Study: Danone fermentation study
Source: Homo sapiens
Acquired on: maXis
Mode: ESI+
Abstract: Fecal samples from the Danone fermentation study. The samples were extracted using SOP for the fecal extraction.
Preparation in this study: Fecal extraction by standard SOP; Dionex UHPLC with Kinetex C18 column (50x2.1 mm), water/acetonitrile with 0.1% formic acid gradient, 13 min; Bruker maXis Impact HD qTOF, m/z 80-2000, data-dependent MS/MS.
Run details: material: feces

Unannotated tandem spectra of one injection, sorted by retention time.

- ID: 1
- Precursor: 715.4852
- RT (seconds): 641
m/z;Relative
87.047;0.35
115.075;0.17
157.124;0.23
394.269;0.19
408.250;0.20
417.249;0.20
447.290;0.22
496.843;0.17
641.424;0.16
700.496;0.17
711.805;0.20
713.490;0.23
713.824;0.23
715.482;1.00

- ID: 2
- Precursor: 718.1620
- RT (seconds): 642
m/z;Relative
87.043;0.35
99.080;0.15
117.091;0.32
175.135;0.17
255.157;0.14
267.179;0.14
380.257;0.20
524.343;0.14
715.489;1.00
715.819;0.91
716.151;0.63
716.485;0.24
716.557;0.16
716.592;0.16

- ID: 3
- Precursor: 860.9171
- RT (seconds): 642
m/z;Relative
87.045;0.07
409.773;0.07
426.206;0.06
438.291;0.09
517.836;0.06
554.884;0.07
555.379;0.07
679.468;0.06
706.150;0.06
795.561;0.07
857.583;0.17
857.856;0.06
859.264;0.28
860.928;1.00

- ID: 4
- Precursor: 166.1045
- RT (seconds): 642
m/z;Relative
83.063;0.05
123.980;0.03
124.086;1.00
125.070;0.13
125.090;0.06
125.122;0.05
126.076;0.03
148.084;0.10

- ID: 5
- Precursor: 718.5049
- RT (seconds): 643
m/z;Relative
87.043;0.32
101.093;0.14
117.091;0.29
200.121;0.18
227.810;0.17
233.176;0.15
429.287;0.13
525.352;0.15
715.485;0.81
715.572;0.13
715.818;1.00
716.154;0.68
716.488;0.44
716.832;0.20

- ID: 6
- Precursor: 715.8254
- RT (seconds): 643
m/z;Relative
87.045;0.22
101.096;0.20
115.079;0.23
117.091;0.38
177.117;0.21
285.848;0.27
337.105;0.25
389.252;0.21
445.286;0.23
612.918;0.20
712.513;0.22
713.839;0.24
713.992;0.21
715.819;1.00

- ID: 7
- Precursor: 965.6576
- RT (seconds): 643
m/z;Relative
87.044;0.10
172.931;0.11
861.265;0.13
864.393;0.09
937.164;0.09
943.158;0.11
943.661;0.09
961.175;0.17
962.158;0.12
962.661;0.13
963.062;0.11
963.168;0.10
963.689;0.27
965.666;1.00

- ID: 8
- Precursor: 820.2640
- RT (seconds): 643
m/z;Relative
87.044;0.60
101.096;0.50
130.162;0.44
175.134;0.63
337.104;0.51
534.314;0.44
591.383;0.51
707.140;0.46
816.066;0.73
816.570;1.00
817.553;0.70
817.874;1.00
818.569;0.90
818.727;0.44

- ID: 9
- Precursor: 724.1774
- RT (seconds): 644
m/z;Relative
87.043;0.55
99.079;0.32
117.090;0.25
247.833;0.29
447.298;0.22
563.384;0.30
621.418;0.24
679.452;0.20
685.437;1.00
686.444;0.47
706.478;0.21
718.842;0.23
721.515;0.37
724.179;0.49

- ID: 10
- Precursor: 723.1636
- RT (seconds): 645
m/z;Relative
87.044;0.89
117.090;0.43
229.143;0.33
305.875;0.41
306.208;0.34
313.199;0.35
447.297;0.38
505.341;0.34
563.372;0.34
621.424;0.33
679.465;0.36
685.436;1.00
721.509;0.35
723.157;0.62

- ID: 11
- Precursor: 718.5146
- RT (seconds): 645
m/z;Relative
81.031;0.33
87.043;0.70
99.080;0.31
117.091;0.31
159.137;0.22
389.253;0.30
409.267;0.25
445.281;0.22
496.335;0.37
554.378;0.31
715.500;0.75
715.596;0.32
715.824;1.00
716.152;0.40

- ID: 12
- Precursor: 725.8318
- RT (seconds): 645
m/z;Relative
87.044;0.03
117.090;0.03
175.134;0.03
305.872;0.02
438.289;0.02
679.464;0.02
685.434;0.08
706.148;0.03
706.494;0.03
723.162;0.07
723.499;0.07
723.841;0.12
724.179;0.11
725.831;1.00

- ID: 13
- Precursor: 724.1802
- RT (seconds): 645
m/z;Relative
87.044;0.46
99.079;0.42
117.090;0.36
233.175;0.44
244.167;0.29
331.207;0.30
467.307;0.39
563.378;0.42
621.417;0.30
685.434;1.00
686.443;0.41
706.157;0.40
706.490;0.36
724.174;0.62

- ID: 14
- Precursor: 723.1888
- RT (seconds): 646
m/z;Relative
87.043;0.66
117.091;0.60
233.177;0.34
267.176;0.37
313.204;0.31
364.242;0.31
389.253;0.30
438.286;0.44
447.287;0.32
505.337;0.31
679.462;0.31
685.431;1.00
718.508;0.33
721.500;0.42

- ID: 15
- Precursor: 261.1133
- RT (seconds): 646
m/z;Relative
117.981;0.57
146.868;1.00
222.979;0.57
227.142;0.92
252.919;0.54

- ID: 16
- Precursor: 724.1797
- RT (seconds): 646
m/z;Relative
87.044;0.33
175.133;0.32
244.166;0.30
267.179;0.24
313.198;0.25
325.216;0.30
409.267;0.37
447.296;0.28
505.331;0.32
621.412;0.29
679.462;0.32
685.435;0.54
686.444;0.49
724.184;1.00

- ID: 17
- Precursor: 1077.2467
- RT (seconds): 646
m/z;Relative
87.045;0.08
175.129;0.04
853.588;0.05
1053.226;0.05
1073.226;0.05
1073.283;0.04
1073.750;0.13
1074.234;0.08
1074.281;0.10
1074.770;0.15
1075.276;0.12
1075.640;0.06
1075.729;0.77
1077.246;1.00

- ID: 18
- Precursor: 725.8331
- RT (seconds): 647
m/z;Relative
99.080;0.03
117.090;0.04
305.871;0.02
467.307;0.02
525.354;0.02
621.419;0.02
679.463;0.03
685.440;0.04
686.435;0.03
723.160;0.05
723.504;0.04
723.848;0.07
724.178;0.11
725.831;1.00

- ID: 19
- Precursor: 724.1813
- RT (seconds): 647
m/z;Relative
117.092;0.30
186.124;0.23
325.222;0.31
380.247;0.28
438.286;0.30
447.294;0.32
467.316;0.29
496.336;0.34
525.351;0.34
621.419;0.46
679.459;0.29
685.438;0.47
686.444;0.29
724.184;1.00

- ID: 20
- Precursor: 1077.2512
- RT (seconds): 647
m/z;Relative
87.045;0.04
203.130;0.03
621.416;0.02
737.506;0.03
795.560;0.03
969.664;0.02
1053.227;0.02
1073.260;0.08
1073.741;0.09
1074.272;0.11
1074.769;0.09
1075.292;0.06
1075.728;0.44
1077.253;1.00

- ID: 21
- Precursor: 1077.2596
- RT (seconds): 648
m/z;Relative
87.043;0.05
117.092;0.04
679.462;0.04
737.500;0.05
912.627;0.03
1073.251;0.05
1073.747;0.10
1074.273;0.12
1074.729;0.05
1074.780;0.12
1075.250;0.08
1075.304;0.05
1075.723;0.31
1077.248;1.00

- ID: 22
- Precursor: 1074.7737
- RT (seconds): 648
m/z;Relative
87.042;0.25
175.132;0.43
389.245;0.37
417.241;0.25
447.280;0.26
563.385;0.31
591.365;0.28
621.414;0.26
680.464;0.28
716.951;0.25
911.633;0.29
1071.802;0.27
1073.257;0.35
1074.762;1.00

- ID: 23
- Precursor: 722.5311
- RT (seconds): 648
m/z;Relative
87.044;0.66
117.092;0.98
267.179;0.84
306.206;0.72
438.296;0.78
447.295;0.77
467.310;0.71
467.814;0.74
496.333;0.89
554.373;0.68
554.873;0.78
621.416;0.90
679.461;1.00
685.433;0.98

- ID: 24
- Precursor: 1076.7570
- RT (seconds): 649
m/z;Relative
117.091;0.04
175.137;0.02
200.124;0.02
447.294;0.02
722.529;0.02
737.497;0.04
1027.741;0.02
1053.231;0.02
1053.734;0.02
1073.243;0.05
1073.748;0.05
1074.277;0.10
1074.771;0.13
1076.750;1.00

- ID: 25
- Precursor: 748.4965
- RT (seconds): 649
m/z;Relative
615.575;0.10
725.121;0.09
725.166;0.08
725.499;0.83
725.835;1.00
726.175;0.59
726.505;0.34
726.830;0.17
744.494;0.10
744.831;0.10
745.174;0.14
745.512;0.13
746.615;0.09
748.492;0.09

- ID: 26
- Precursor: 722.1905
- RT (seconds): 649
m/z;Relative
87.044;0.63
117.091;0.99
186.125;0.64
305.875;0.94
325.220;0.62
363.914;0.67
380.250;0.60
438.289;1.00
447.293;0.79
496.338;0.66
563.382;0.70
583.395;0.69
621.420;0.73
679.470;1.00

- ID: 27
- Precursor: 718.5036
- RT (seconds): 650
m/z;Relative
87.045;0.79
99.081;0.72
117.092;1.00
175.133;0.69
186.122;0.79
233.175;0.66
247.831;0.92
325.219;0.64
380.241;0.67
409.266;0.67
447.295;0.85
467.309;0.93
496.831;0.66
505.338;0.75

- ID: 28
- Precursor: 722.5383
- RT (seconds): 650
m/z;Relative
81.030;0.81
117.091;1.00
389.255;0.90
438.288;0.71
447.295;0.74
467.310;0.76
467.811;0.68
496.334;0.96
505.334;0.83
525.354;0.93
563.374;0.79
621.416;1.00
679.462;0.96
685.431;0.77

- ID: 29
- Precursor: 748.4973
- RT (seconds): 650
m/z;Relative
615.584;0.07
661.452;0.06
724.826;0.09
725.497;0.65
725.832;1.00
726.169;0.56
726.513;0.20
726.831;0.08
744.504;0.31
744.826;0.18
745.502;0.11
745.610;0.06
746.513;0.07
748.499;0.15

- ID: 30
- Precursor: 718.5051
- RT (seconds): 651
m/z;Relative
99.080;0.67
117.092;1.00
157.123;0.42
233.176;0.44
247.829;0.63
267.177;0.95
273.186;0.47
305.870;0.45
409.268;0.74
438.290;0.49
467.309;0.55
496.328;0.41
505.339;0.42
525.355;0.55

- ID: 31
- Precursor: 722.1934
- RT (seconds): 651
m/z;Relative
99.080;0.87
117.090;0.67
175.134;0.69
244.165;0.66
409.263;0.71
438.287;0.86
438.787;0.86
447.290;0.69
467.309;1.00
496.330;0.98
525.355;0.68
563.374;0.76
621.423;0.87
679.457;0.85

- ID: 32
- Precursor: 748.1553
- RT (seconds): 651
m/z;Relative
615.581;0.16
725.499;0.62
725.833;1.00
726.170;0.71
726.496;0.40
726.839;0.13
727.167;0.12
744.166;0.28
744.501;0.37
744.829;0.34
745.036;0.09
745.164;0.35
745.503;0.21
745.856;0.14

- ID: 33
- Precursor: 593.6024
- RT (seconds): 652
m/z;Relative
162.997;0.03
309.328;0.15
310.312;1.00
310.358;0.03
311.317;0.13
312.316;0.03
327.339;0.22
328.340;0.04
553.038;0.03
590.063;0.03
590.351;0.03
590.662;0.03
591.418;0.03
593.600;0.45

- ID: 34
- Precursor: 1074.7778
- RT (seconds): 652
m/z;Relative
87.042;0.17
117.090;0.26
622.416;0.20
679.453;0.24
680.462;0.20
737.494;0.40
795.561;0.23
796.564;0.23
853.604;0.34
911.626;0.36
969.680;0.19
1027.720;0.29
1072.299;0.21
1074.777;1.00

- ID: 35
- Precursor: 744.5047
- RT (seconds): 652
m/z;Relative
87.043;0.23
226.952;0.09
288.185;0.09
447.291;0.12
725.500;0.86
725.836;0.83
726.172;0.39
726.483;0.09
740.520;0.08
740.600;0.09
741.483;0.08
742.512;0.22
742.854;0.21
744.509;1.00

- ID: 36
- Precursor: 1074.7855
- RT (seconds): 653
m/z;Relative
87.045;0.21
175.137;0.17
215.148;0.12
505.334;0.13
563.377;0.27
621.417;0.15
679.474;0.16
737.501;0.35
795.546;0.20
853.579;0.14
911.635;0.19
1068.998;0.14
1073.241;0.15
1074.777;1.00

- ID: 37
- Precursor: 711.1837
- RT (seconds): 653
m/z;Relative
108.089;0.13
117.093;0.18
157.127;0.17
166.128;0.19
175.134;0.27
195.151;0.12
233.175;0.16
365.138;1.00
366.137;0.54
563.384;0.13
707.574;0.13
708.486;0.25
708.966;0.17
709.492;0.28

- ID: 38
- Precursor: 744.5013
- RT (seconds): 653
m/z;Relative
81.028;0.08
87.043;0.08
258.165;0.08
563.381;0.05
725.499;0.75
725.831;0.86
726.164;0.34
726.506;0.24
726.836;0.06
740.856;0.05
741.186;0.08
742.506;0.26
742.853;0.35
744.502;1.00

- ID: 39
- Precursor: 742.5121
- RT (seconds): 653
m/z;Relative
87.042;0.62
267.156;0.40
295.860;0.59
305.877;0.36
317.213;0.36
329.193;0.43
349.209;0.41
725.490;1.00
725.843;0.70
739.487;0.37
739.594;0.54
740.602;0.44
740.838;0.55
742.505;0.87

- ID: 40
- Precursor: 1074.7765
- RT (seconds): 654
m/z;Relative
157.103;0.18
157.120;0.18
505.336;0.17
563.371;0.15
621.408;0.16
679.470;0.26
737.504;0.22
738.504;0.17
795.553;0.37
853.580;0.36
970.689;0.16
1027.725;0.20
1028.703;0.16
1074.774;1.00

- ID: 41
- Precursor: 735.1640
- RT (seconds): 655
m/z;Relative
87.042;0.34
157.119;0.31
226.949;0.28
689.443;0.42
731.491;0.48
731.594;0.24
731.834;0.23
732.159;0.26
732.513;0.23
733.053;0.22
733.160;0.23
733.208;0.48
733.501;0.50
735.161;1.00

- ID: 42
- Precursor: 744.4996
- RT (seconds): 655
m/z;Relative
81.032;0.05
87.044;0.13
200.120;0.04
725.498;0.36
725.833;0.44
726.164;0.35
726.509;0.07
728.830;0.03
740.851;0.06
741.548;0.04
742.004;0.03
742.510;0.19
742.842;0.23
744.499;1.00

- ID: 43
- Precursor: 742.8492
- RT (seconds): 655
m/z;Relative
81.031;0.17
87.046;0.30
213.109;0.16
258.164;0.21
317.208;0.17
337.110;0.28
533.324;0.26
725.499;1.00
725.822;0.75
726.169;0.18
726.492;0.25
739.635;0.24
740.852;0.18
742.852;0.82

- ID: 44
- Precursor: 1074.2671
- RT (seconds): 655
m/z;Relative
87.043;0.14
115.086;0.10
447.286;0.13
561.378;0.13
563.378;0.12
621.421;0.14
679.471;0.24
680.481;0.12
795.543;0.23
853.593;0.23
911.642;0.15
969.664;0.11
1070.208;0.15
1074.272;1.00

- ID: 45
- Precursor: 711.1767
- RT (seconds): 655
m/z;Relative
101.095;0.26
117.091;0.42
137.107;0.25
175.130;0.34
186.129;0.26
291.217;0.20
292.224;0.17
365.133;1.00
366.138;0.25
389.253;0.21
447.294;0.21
707.482;0.28
707.724;0.22
709.472;0.19

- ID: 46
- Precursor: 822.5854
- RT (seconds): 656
m/z;Relative
87.045;0.31
267.176;0.42
337.101;0.31
583.904;0.23
615.577;0.35
725.836;0.65
726.172;0.35
737.506;0.27
818.907;0.24
819.850;0.32
820.234;0.29
820.562;1.00
820.923;0.43
821.068;0.30

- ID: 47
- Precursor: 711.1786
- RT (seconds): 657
m/z;Relative
99.081;0.14
117.089;0.15
157.127;0.18
175.135;0.17
233.178;0.17
244.166;0.16
365.141;1.00
366.142;0.37
447.281;0.18
563.376;0.15
612.917;0.14
707.442;0.16
708.488;0.20
709.484;0.53

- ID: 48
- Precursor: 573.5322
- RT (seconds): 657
m/z;Relative
175.031;0.10
187.035;0.09
256.115;0.10
267.281;0.11
337.098;0.14
339.141;0.10
358.040;0.12
440.952;0.12
503.251;0.10
512.944;0.10
527.352;0.11
530.982;0.09
571.549;0.10
573.532;1.00

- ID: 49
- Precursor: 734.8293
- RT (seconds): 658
m/z;Relative
215.163;0.21
287.186;0.21
430.914;0.27
486.838;0.23
506.339;0.19
524.362;0.20
583.901;0.19
731.161;0.76
731.489;0.67
731.605;0.23
731.856;0.20
732.592;0.22
733.182;0.21
734.828;1.00

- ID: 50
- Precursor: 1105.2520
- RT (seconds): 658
m/z;Relative
87.041;0.17
174.950;0.10
226.953;0.15
337.109;0.14
596.857;0.17
725.519;0.11
725.811;0.10
754.530;0.13
1077.258;0.12
1077.778;0.19
1102.285;0.23
1102.758;0.22
1103.265;0.15
1105.250;1.00

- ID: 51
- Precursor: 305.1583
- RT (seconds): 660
m/z;Relative
80.946;0.03
170.965;0.03
171.078;0.03
218.921;0.02
246.075;0.02
260.031;0.03
303.150;0.06
305.157;1.00

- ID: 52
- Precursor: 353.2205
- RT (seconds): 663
m/z;Relative
90.980;0.05
124.087;0.18
125.092;0.04
148.087;0.19
172.087;0.04
189.107;0.04
230.141;1.00
231.140;0.08
232.150;0.03
270.891;0.08
290.882;0.03
327.366;0.04
346.142;0.03
353.218;0.07

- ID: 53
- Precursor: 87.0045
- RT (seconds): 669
m/z;Relative
77.998;0.05
87.004;1.00

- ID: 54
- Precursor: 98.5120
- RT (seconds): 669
m/z;Relative
77.998;0.05
80.973;0.06
86.004;0.04
86.866;0.05
87.004;1.00
88.949;0.03
89.962;0.03
90.948;0.19
96.010;0.87
97.010;0.33

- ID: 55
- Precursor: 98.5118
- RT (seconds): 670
m/z;Relative
78.000;0.10
86.006;0.04
87.005;1.00
88.005;0.07
90.946;0.02
92.898;0.02
95.009;0.03
96.010;0.92
97.010;0.22

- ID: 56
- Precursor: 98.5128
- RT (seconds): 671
m/z;Relative
74.954;0.03
87.004;1.00
90.946;0.02
96.009;1.00
97.010;0.19

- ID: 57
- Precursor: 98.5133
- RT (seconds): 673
m/z;Relative
77.998;0.10
80.972;0.04
82.998;0.03
87.004;0.99
88.005;0.15
88.024;0.04
88.955;0.09
96.010;1.00
96.038;0.03
96.989;0.05

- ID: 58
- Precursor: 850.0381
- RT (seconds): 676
m/z;Relative
105.037;0.14
243.942;0.08
543.966;0.13
563.969;0.08
589.593;0.09
645.210;0.08
675.985;0.13
676.971;0.10
785.236;0.08
807.856;0.09
808.007;1.00
809.004;0.28
810.010;0.15
850.042;0.52

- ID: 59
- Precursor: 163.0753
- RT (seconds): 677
m/z;Relative
88.039;0.04
99.951;0.04
105.034;0.39
105.967;0.03
113.948;0.05
113.963;0.10
115.973;0.04
118.988;0.07
127.971;0.04
139.980;0.12
140.987;0.03
142.961;0.04
148.958;0.03
163.077;1.00

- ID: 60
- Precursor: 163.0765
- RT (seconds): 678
m/z;Relative
95.050;0.06
105.033;0.55
108.963;0.06
115.947;0.07
115.968;0.07
116.970;0.07
123.961;0.06
139.984;0.26
140.983;0.07
149.974;0.08
152.014;0.08
152.134;0.06
152.986;0.06
163.076;1.00

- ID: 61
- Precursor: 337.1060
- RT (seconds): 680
m/z;Relative
98.984;0.04
232.867;0.02
257.089;0.01
257.899;0.01
260.877;0.01
268.891;0.01
288.876;0.01
289.883;0.01
294.817;0.02
312.832;0.05
314.872;0.02
324.840;0.01
330.849;0.17
337.105;1.00

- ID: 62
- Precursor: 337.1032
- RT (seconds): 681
m/z;Relative
98.984;0.06
250.882;0.01
268.892;0.03
285.980;0.02
291.842;0.01
296.862;0.02
297.921;0.01
312.835;0.05
314.098;0.02
314.876;0.06
330.843;0.10
331.851;0.02
332.843;0.02
337.105;1.00

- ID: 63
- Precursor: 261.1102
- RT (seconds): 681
m/z;Relative
140.957;0.13
149.095;0.08
154.937;0.15
172.985;0.11
190.965;0.08
194.926;0.14
201.978;0.08
224.921;0.10
227.172;0.11
229.912;0.08
238.931;0.08
249.917;0.08
256.944;0.18
261.111;1.00

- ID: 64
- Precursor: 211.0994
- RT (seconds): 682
m/z;Relative
105.034;0.40
106.961;0.04
112.042;0.05
141.017;0.04
149.060;1.00
150.066;0.09
170.912;0.14
172.952;0.05
182.916;0.04
182.980;0.06
188.929;0.05
190.928;0.04
204.910;0.04
204.971;0.06

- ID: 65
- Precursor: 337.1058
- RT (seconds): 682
m/z;Relative
98.985;0.07
219.867;0.01
250.880;0.02
250.943;0.02
258.861;0.01
274.862;0.02
296.858;0.02
312.835;0.05
320.230;0.01
322.716;0.02
330.848;0.13
332.843;0.02
332.883;0.02
337.105;1.00

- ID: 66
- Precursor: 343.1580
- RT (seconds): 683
m/z;Relative
105.034;0.34
149.058;0.03
163.075;1.00
164.078;0.16
244.952;0.04
256.881;0.03
271.860;0.04
287.866;0.03
288.875;0.06
299.343;0.04
301.368;0.03
304.862;0.04
306.847;0.04
316.347;0.03

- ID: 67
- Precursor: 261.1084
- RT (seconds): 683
m/z;Relative
116.975;0.08
137.934;0.05
196.933;0.13
211.942;0.07
237.945;0.07
249.057;0.10
249.908;0.08
253.874;0.09
254.856;0.10
256.941;0.18
261.112;1.00

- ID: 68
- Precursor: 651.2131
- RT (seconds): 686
m/z;Relative
149.058;0.21
337.104;1.00
338.109;0.16
491.941;0.06
506.728;0.06
523.143;0.08
530.660;0.06
543.223;0.07
548.174;0.08
567.729;0.07
574.568;0.06
589.685;0.06
615.208;0.07
629.917;0.06

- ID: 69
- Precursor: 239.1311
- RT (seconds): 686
m/z;Relative
105.027;0.14
123.042;0.06
160.944;0.09
163.077;1.00
170.918;0.07
178.948;0.10
188.924;0.29
194.935;0.09
211.023;0.05
211.943;0.25
212.911;0.09
212.950;0.05
216.916;0.07
234.924;0.07

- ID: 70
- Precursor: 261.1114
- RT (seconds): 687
m/z;Relative
118.922;0.06
123.118;0.07
149.914;0.09
178.950;0.06
180.909;0.09
190.976;0.09
209.152;0.08
219.944;0.11
227.162;0.07
238.910;0.07
238.944;0.07
247.866;0.08
256.930;0.06
261.110;1.00

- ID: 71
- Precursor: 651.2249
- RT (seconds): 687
m/z;Relative
103.025;0.07
245.924;0.05
257.937;0.07
314.105;0.06
337.105;1.00
338.107;0.21
473.041;0.08
484.808;0.06
512.687;0.06
559.683;0.07
576.769;0.05
595.516;0.11
613.691;0.08
616.820;0.06

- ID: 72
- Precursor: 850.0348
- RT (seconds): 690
m/z;Relative
171.998;0.05
319.940;0.06
339.948;0.09
454.775;0.06
544.953;0.07
668.369;0.05
675.986;0.15
705.814;0.05
738.778;0.05
799.556;0.05
807.916;0.06
808.004;1.00
809.007;0.15
850.046;0.17

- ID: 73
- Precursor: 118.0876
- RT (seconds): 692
m/z;Relative
76.932;0.11
94.015;0.12
103.952;0.07
112.953;0.09
118.085;1.00

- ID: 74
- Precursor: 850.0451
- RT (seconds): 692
m/z;Relative
105.036;0.12
245.934;0.08
246.915;0.07
256.974;0.06
320.919;0.07
359.947;0.07
451.945;0.08
643.457;0.06
653.669;0.05
675.982;0.06
677.569;0.06
807.901;0.08
808.003;1.00
808.998;0.21

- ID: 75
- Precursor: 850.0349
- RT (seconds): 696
m/z;Relative
185.947;0.08
318.941;0.09
418.802;0.08
456.956;0.08
543.963;0.11
553.964;0.08
604.344;0.08
675.984;0.11
742.741;0.09
807.605;0.10
808.003;1.00
809.006;0.20
810.010;0.10
850.044;0.32

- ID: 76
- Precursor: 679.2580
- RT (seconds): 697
m/z;Relative
149.060;0.16
337.041;0.09
337.106;0.63
338.110;0.07
365.137;1.00
366.120;0.08
451.044;0.08
507.682;0.08
575.312;0.07
577.658;0.09
580.708;0.08
586.919;0.08
613.475;0.10
614.440;0.10

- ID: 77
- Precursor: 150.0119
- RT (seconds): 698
m/z;Relative
77.040;0.16
85.101;0.11
95.046;0.13
105.034;1.00
106.039;0.21
116.973;0.13
121.030;0.12
126.022;0.18
127.027;0.15
132.104;0.13
136.930;0.16

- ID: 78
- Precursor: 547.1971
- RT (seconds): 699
m/z;Relative
106.041;0.08
133.972;0.31
149.062;0.14
233.080;0.26
246.933;0.09
249.893;0.07
327.823;0.08
337.060;0.14
337.105;1.00
338.104;0.16
362.071;0.10
426.032;0.08
466.773;0.08
526.992;0.21

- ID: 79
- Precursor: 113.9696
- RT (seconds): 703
m/z;Relative
90.947;1.00
96.015;0.07
99.013;0.07
100.941;0.04
108.009;0.11
108.959;0.37
111.877;0.05

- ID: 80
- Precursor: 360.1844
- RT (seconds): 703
m/z;Relative
105.032;0.17
118.048;0.03
163.076;1.00
164.081;0.19
183.016;0.04
285.887;0.08
295.868;0.04
314.881;0.11
317.368;0.04
322.854;0.05
337.884;0.05
346.728;0.06
357.829;0.04
358.298;0.04

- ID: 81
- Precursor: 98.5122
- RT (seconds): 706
m/z;Relative
74.951;0.12
77.999;0.15
87.004;0.57
95.118;0.22
96.008;1.00
97.011;0.18

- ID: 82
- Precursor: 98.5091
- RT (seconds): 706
m/z;Relative
77.999;0.17
87.005;1.00
90.951;0.23
96.010;0.98

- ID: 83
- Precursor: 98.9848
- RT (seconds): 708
m/z;Relative
87.003;0.16
88.002;0.08
90.954;0.06
96.009;0.08
98.984;1.00

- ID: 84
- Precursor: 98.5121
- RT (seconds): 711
m/z;Relative
77.998;0.36
87.003;0.39
91.121;0.25
96.009;1.00

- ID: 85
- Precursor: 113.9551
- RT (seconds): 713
m/z;Relative
90.947;1.00
91.067;0.05
100.944;0.16
108.870;0.09
108.958;0.41

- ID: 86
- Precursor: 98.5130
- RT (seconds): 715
m/z;Relative
87.004;1.00
96.010;0.62
97.001;0.27

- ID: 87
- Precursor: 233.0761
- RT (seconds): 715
m/z;Relative
105.034;0.03
106.039;0.04
180.905;0.04
188.928;0.05
191.944;0.03
193.920;0.03
197.011;0.05
202.959;0.05
209.068;0.10
210.928;0.03
215.022;0.03
218.069;0.05
233.078;1.00

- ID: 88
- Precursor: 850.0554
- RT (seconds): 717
m/z;Relative
128.047;0.12
246.918;0.11
248.938;0.11
299.930;0.10
563.960;0.09
572.820;0.10
723.507;0.13
739.328;0.11
784.708;0.11
807.760;0.10
807.997;1.00
808.991;0.12
810.000;0.10
850.044;0.37

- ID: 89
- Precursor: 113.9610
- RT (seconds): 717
m/z;Relative
90.948;0.72
91.949;0.06
100.946;0.07
101.941;0.06
108.960;0.25
108.999;0.05
110.960;0.04
113.964;1.00

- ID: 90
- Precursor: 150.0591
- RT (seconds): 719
m/z;Relative
90.902;0.04
97.064;0.05
105.034;1.00
106.039;0.07
122.016;0.05
126.973;0.05
138.022;0.06
139.983;0.05

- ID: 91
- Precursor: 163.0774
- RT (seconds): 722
m/z;Relative
99.931;0.06
105.005;0.04
105.034;0.58
106.036;0.08
119.976;0.05
153.084;0.04
160.077;0.06
163.076;1.00
